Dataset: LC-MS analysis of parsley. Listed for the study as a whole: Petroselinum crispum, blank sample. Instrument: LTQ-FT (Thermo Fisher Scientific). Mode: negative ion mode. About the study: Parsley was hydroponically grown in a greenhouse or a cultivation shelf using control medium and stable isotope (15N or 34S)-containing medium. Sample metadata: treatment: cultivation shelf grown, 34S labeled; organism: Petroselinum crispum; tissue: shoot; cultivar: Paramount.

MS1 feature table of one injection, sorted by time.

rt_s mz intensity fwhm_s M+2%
695 674.709 3.6e4 19 -
695 1012.554 3.5e4 11 -
695 841.135 3.5e4 39 -
695 1220.458 3.3e4 15 -
695 759.668 3.3e4 13 -
695 516.236 3.2e4 38 -
695 675.706 3.1e4 9 -
695 345.467 2.8e4 17 -
695 449.382 2.6e4 40 -
695 502.495 2.2e4 37 -
698 675.755 7.7e4 37 -
698 673.754 5.3e4 11 -
698 925.638 4.9e4 11 -
698 614.173 4.3e4 17 -
698 505.831 4.2e4 13 -
698 309.023 3.9e4 17 -
698 859.687 3.5e4 6 -
698 789.635 3.5e4 21 -
698 896.752 2.8e4 11 -
700 523.842 3.4e4 8 -
700 691.764 3.0e4 11 -
700 421.870 2.7e4 13 -
700 560.906 2.5e4 13 -
702 392.984 5.9e4 19 -
702 225.061 4.0e4 15 -
702 648.829 3.5e4 8 -
704 396.946 3.0e4 6 -
704 555.037 2.6e4 10 -
706 471.075 3.7e4 10 -
708 325.125 1.0e5 10 -
708 487.178 8.1e4 10 -
708 329.087 4.4e4 8 -
708 571.139 3.3e4 8 -
708 413.048 2.8e4 8 -
710 415.157 3.3e4 8 -
710 195.050 2.1e4 6 -
714 395.215 2.8e4 8 -
718 435.135 3.4e4 10 -
718 445.099 2.7e4 10 -
721 195.050 9.4e4 24 -
721 195.051 9.0e4 21 -
721 416.141 8.5e4 14 -
721 215.033 4.2e4 6 -
721 532.131 3.0e4 10 -
721 244.023 2.9e4 10 -
721 298.114 2.4e4 16 -
722 331.055 8.4e4 13 -
722 207.051 3.9e4 8 -
722 237.061 3.4e4 12 -
722 337.054 2.8e4 15 -
722 619.164 2.3e4 12 -
722 462.042 2.3e4 10 -
724 146.045 8.6e4 14 -
724 417.125 5.3e4 11 -
724 279.048 4.8e4 6 -
724 457.096 3.9e4 9 -
724 237.061 3.4e4 32 -
724 179.056 3.3e4 9 -
724 1128.322 2.3e4 7 -
724 217.029 2.2e4 7 -
726 215.033 5.9e4 12 -
726 355.088 3.6e4 23 -
726 614.178 2.7e4 16 -
726 690.949 2.5e4 19 -
726 312.129 2.1e4 9 -
728 227.076 7.3e4 7 -
728 181.071 6.2e4 5 -
728 223.045 2.4e4 31 -
730 217.048 6.5e4 7 -
730 207.050 4.6e4 7 -
730 517.141 4.4e4 19 -
731 439.086 6.9e4 37 -
731 405.125 5.7e4 26 -
731 523.047 3.0e4 12 -
731 427.122 2.9e4 21 -
731 219.045 2.5e4 17 -
731 245.043 2.2e4 29 -
733 377.130 1.1e5 17 -
733 217.048 7.9e4 14 -
733 146.046 4.3e4 7 -
733 461.127 3.1e4 14 -
733 219.046 2.8e4 21 -
733 239.077 2.7e4 22 -
735 419.140 7.8e4 29 -
735 562.198 6.8e4 14 -
735 399.127 4.1e4 15 -
735 526.117 2.7e4 10 -
735 293.064 2.7e4 22 -
736 421.156 3.0e4 15 -
736 552.743 2.7e4 19 -
736 181.070 2.4e4 16 -
738 461.151 1.0e5 12 -
738 409.156 8.2e4 12 -
738 356.120 7.0e4 24 -
738 255.072 5.5e4 9 -
738 513.122 4.3e4 12 -
738 614.167 4.1e4 21 -
738 307.043 4.0e4 16 -
738 228.080 3.0e4 19 -
738 415.146 2.5e4 12 -
